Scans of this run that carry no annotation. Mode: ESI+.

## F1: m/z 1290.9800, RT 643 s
(164.9287,32)
(231.9630,32)
(239.9206,30)
(269.1977,39)
(269.3334,30)
(326.3051,667)
(350.3057,999)
(351.3089,51)
(352.3208,43)
(628.5282,578)
(629.5322,54)

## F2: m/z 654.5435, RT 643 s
(283.2631,86)
(284.2663,67)
(350.3055,997)
(351.3094,92)
(352.3211,999)
(353.3250,87)
(654.5432,289)

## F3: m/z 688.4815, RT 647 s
(77.0444,37)
(118.0701,43)
(130.0871,47)
(142.1231,50)
(144.1027,61)
(238.8838,42)
(247.1013,49)
(268.3331,48)
(318.3141,46)
(322.3100,378)
(350.3053,876)
(351.3092,72)
(352.3214,999)
(353.3271,161)
(363.2062,363)
(363.7487,48)
(386.2620,49)
(411.0070,48)
(654.0735,49)
(688.4836,52)

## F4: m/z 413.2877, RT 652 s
(95.0857,16)
(222.1565,14)
(313.7800,15)
(337.2941,17)
(358.7443,16)
(369.1255,15)
(413.2868,999)

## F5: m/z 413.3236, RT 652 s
(81.0702,25)
(95.0853,34)
(100.9933,27)
(109.9770,28)
(115.9653,30)
(146.8826,30)
(237.2595,27)
(250.7625,35)
(274.7812,29)
(413.3269,999)

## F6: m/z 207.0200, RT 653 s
(115.9642,999)
(116.9725,39)
(129.9798,23)
(133.9747,195)
(138.9803,23)
(156.9908,197)
(165.9912,75)
(184.0016,99)
(207.0178,48)

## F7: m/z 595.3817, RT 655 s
(85.9352,77)
(88.0756,126)
(94.1097,71)
(110.9747,72)
(352.3213,999)
(353.3246,441)

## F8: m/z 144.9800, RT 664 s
(62.9295,218)
(103.9556,159)
(121.9662,999)
(131.9616,23)
(144.9822,174)

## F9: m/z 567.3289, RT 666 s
(62.0888,48)
(115.9641,323)
(219.0405,57)
(567.3289,999)

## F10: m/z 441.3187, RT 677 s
(115.9637,39)
(117.9596,215)
(135.9702,47)
(220.2643,34)
(269.3325,35)
(334.8983,37)
(441.3148,999)

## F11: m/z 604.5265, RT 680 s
(87.0442,105)
(115.9644,56)
(121.0650,31)
(163.0755,37)
(177.1274,318)
(207.1013,241)
(211.1610,24)
(263.1630,159)
(270.2426,146)
(298.2735,393)
(326.3049,999)
(327.3073,50)
(354.3385,42)
(604.5286,463)

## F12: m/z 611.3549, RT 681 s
(54.0497,43)
(74.0968,106)
(79.0639,58)
(81.0531,49)
(83.1120,52)
(88.0755,67)
(108.0988,73)
(128.1377,58)
(132.9628,57)
(138.0517,54)
(322.3507,70)
(327.3092,78)
(328.3109,96)
(352.3210,61)
(353.3239,98)
(354.3272,84)
(360.2685,63)
(473.2636,62)
(611.3540,999)

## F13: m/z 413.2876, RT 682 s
(71.0860,11)
(197.0261,16)
(224.9418,13)
(228.8020,16)
(293.2281,14)
(341.9615,15)
(413.2867,999)

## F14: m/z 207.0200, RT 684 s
(115.9641,999)
(116.9726,44)
(129.9797,31)
(133.9746,204)
(156.9908,212)
(165.9911,70)
(184.0016,112)
(207.0176,53)

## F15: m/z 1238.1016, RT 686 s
(326.3049,480)
(327.3071,22)
(352.3211,999)
(353.3253,83)
(604.5257,21)
(630.5423,400)
(631.5459,78)
(656.5544,57)

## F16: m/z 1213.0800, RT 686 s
(57.0335,24)
(204.0003,33)
(298.2743,216)
(326.3053,999)
(327.3091,240)
(344.8401,37)
(352.3211,873)
(353.3253,253)
(440.1349,37)
(604.5255,209)
(605.5293,118)
(630.5433,472)
(631.5428,259)

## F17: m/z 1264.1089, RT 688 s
(326.3054,185)
(350.3042,50)
(352.3210,999)
(353.3245,91)
(630.5412,178)
(656.5576,223)
(657.5665,21)

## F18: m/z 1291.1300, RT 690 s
(350.3042,255)
(351.3096,78)
(352.3210,999)
(353.3234,223)
(354.3354,83)
(533.6693,21)
(608.2988,21)
(656.5591,356)
(657.5643,161)
(676.7822,20)
(1225.0062,24)

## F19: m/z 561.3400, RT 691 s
(223.8311,845)
(239.2271,815)
(509.8285,999)
(552.4528,864)

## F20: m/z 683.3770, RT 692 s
(59.0497,86)
(85.9154,34)
(87.0458,35)
(94.1136,44)
(162.8583,39)
(179.0871,37)
(218.2150,45)
(261.7181,44)
(332.3142,42)
(350.3061,999)
(351.3101,349)
(352.3209,213)
(353.3266,70)
(380.3523,249)
(381.3576,61)
(635.0972,52)

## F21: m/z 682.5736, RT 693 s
(52.0134,22)
(59.0496,132)
(115.9635,33)
(350.3054,999)
(351.3094,122)
(352.3208,147)
(380.3514,194)
(682.5756,231)

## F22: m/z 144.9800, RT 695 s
(62.9295,220)
(103.9555,162)
(121.9661,999)
(131.9617,24)
(144.9821,161)

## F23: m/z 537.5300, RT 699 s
(117.9596,24)
(281.2942,270)
(282.2786,999)
(283.2803,89)
(299.3049,173)
(336.8059,29)
(384.2759,28)
(468.8433,26)

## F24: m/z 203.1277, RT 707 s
(62.9295,56)
(103.9555,135)
(121.9661,999)
(131.9616,21)
(135.9818,20)
(138.9928,28)
(139.9767,160)
(144.9821,336)
(162.9927,292)
(179.0067,75)
(180.0092,34)
(181.0033,708)
(190.9988,71)
(203.1291,25)

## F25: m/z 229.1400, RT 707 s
(64.9277,49)
(90.9769,64)
(121.9662,122)
(144.9821,55)
(147.9824,50)
(148.0869,66)
(164.9910,379)
(165.0081,67)
(179.0065,266)
(184.1696,440)
(188.0071,90)
(189.0084,97)
(189.1138,53)
(202.0231,48)
(205.0401,109)
(206.0182,999)
(206.0367,177)
(207.0013,365)
(207.0191,559)
(207.0382,376)
(207.0553,53)
(211.1261,136)

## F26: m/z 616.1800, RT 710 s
(50.9562,60)
(89.0599,222)
(93.8722,57)
(250.9265,58)
(389.8190,60)
(408.8231,74)
(498.1480,77)
(512.0422,77)
(557.1639,495)
(591.3241,80)
(616.1775,999)

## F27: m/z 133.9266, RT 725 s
(56.9653,151)
(71.0293,70)
(72.9373,148)
(73.9378,97)
(74.9380,168)
(89.0020,425)
(90.0008,999)
(90.9479,81)
(91.0006,370)
(92.9487,85)
(97.0088,63)
(98.0073,189)
(99.0060,418)
(100.0059,101)
(101.0111,258)
(112.0180,65)
(113.0167,255)
(114.0166,65)
(114.9653,64)
(115.9641,222)
(117.9595,102)
(119.9571,184)

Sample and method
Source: Mus musculus
Mass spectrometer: Q Exactive
Extract: methanol-water (4:1)
Method: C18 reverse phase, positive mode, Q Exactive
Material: serum
Health: healthy
Strain: C57BL/6N
Treatment: control (no sleep deprivation)
Title: ONR Primary - plasma
Tags: sleep, GNPS, plasma, metabolomics
